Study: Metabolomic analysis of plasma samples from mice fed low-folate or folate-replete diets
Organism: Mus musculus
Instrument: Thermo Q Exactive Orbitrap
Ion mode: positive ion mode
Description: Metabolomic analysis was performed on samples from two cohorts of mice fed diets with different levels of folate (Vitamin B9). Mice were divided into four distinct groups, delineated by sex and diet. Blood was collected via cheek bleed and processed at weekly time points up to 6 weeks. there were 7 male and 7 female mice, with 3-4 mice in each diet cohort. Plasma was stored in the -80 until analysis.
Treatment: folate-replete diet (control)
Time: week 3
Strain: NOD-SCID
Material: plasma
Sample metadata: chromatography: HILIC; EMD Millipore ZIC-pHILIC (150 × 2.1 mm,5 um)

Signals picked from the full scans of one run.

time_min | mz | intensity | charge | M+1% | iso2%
27.52 | 1089.033 | 1.2e5 | - | - | -
27.52 | 1029.745 | 9.0e4 | - | - | -
27.52 | 1089.406 | 3.4e5 | - | - | -
27.52 | 1089.906 | 2.2e5 | - | - | -
27.52 | 1052.361 | 1.1e5 | - | - | -
27.52 | 1089.656 | 3.6e5 | - | - | -
27.52 | 1058.968 | 8.0e4 | - | - | -
27.53 | 1089.531 | 3.6e5 | - | - | -
27.53 | 1098.144 | 7.7e4 | 1 | 94 | -
27.53 | 1088.517 | 8.6e4 | - | - | -
27.54 | 1074.135 | 7.6e4 | - | - | -
27.54 | 1095.025 | 7.5e4 | - | - | -
27.54 | 1092.157 | 1.8e5 | 1 | 20 | 50
27.54 | 1095.401 | 7.7e4 | - | - | -
27.55 | 1091.909 | 2.6e5 | - | - | -
27.55 | 1090.282 | 1.4e5 | - | - | -
27.55 | 1083.656 | 7.6e4 | - | - | -
27.55 | 1009.959 | 7.6e4 | - | - | -
27.56 | 1046.487 | 7.6e4 | - | - | -
27.56 | 1087.788 | 8.4e4 | - | - | -
27.56 | 1094.035 | 7.8e4 | - | - | -
27.56 | 1047.509 | 7.4e4 | - | - | -
27.56 | 1087.654 | 7.3e4 | - | - | -
27.57 | 1092.532 | 1.1e5 | - | - | -
27.57 | 1072.694 | 7.8e4 | - | - | -
27.58 | 1086.156 | 8.2e4 | - | - | -
27.58 | 1089.782 | 2.8e5 | - | - | -
27.58 | 1092.408 | 1.3e5 | - | - | -
27.58 | 1054.813 | 1.1e5 | - | - | -
27.58 | 1068.396 | 9.1e4 | - | - | -
27.58 | 1080.529 | 8.7e4 | - | - | -
27.58 | 1048.438 | 8.6e4 | - | - | -
27.58 | 1095.273 | 8.4e4 | - | - | -
27.58 | 1039.138 | 7.6e4 | - | - | -
27.59 | 1090.034 | 1.3e5 | - | - | -
27.59 | 1094.655 | 9.0e4 | - | - | -
27.59 | 1094.913 | 8.7e4 | - | - | -
27.59 | 1043.022 | 7.6e4 | 2 | 69 | -
27.60 | 1092.282 | 2.1e5 | - | - | -
27.60 | 1057.141 | 9.4e4 | - | - | -
27.60 | 1094.400 | 9.0e4 | 1 | 49 | -
27.60 | 1047.105 | 8.4e4 | - | - | -
27.61 | 1027.373 | 9.8e4 | - | - | -
27.61 | 1053.850 | 7.1e4 | - | - | -
27.62 | 1090.155 | 8.6e4 | - | - | -
27.63 | 1092.900 | 7.9e4 | - | - | -
27.63 | 1059.577 | 7.9e4 | - | - | -
27.63 | 1051.768 | 7.4e4 | - | - | -
27.64 | 1092.655 | 1.0e5 | - | - | -
27.66 | 1078.768 | 9.5e4 | - | - | -
27.66 | 1093.211 | 7.8e4 | - | - | -
27.67 | 1082.162 | 7.7e4 | - | - | -
27.71 | 1072.558 | 7.1e4 | - | - | -
27.79 | 1092.160 | 7.8e4 | - | - | -
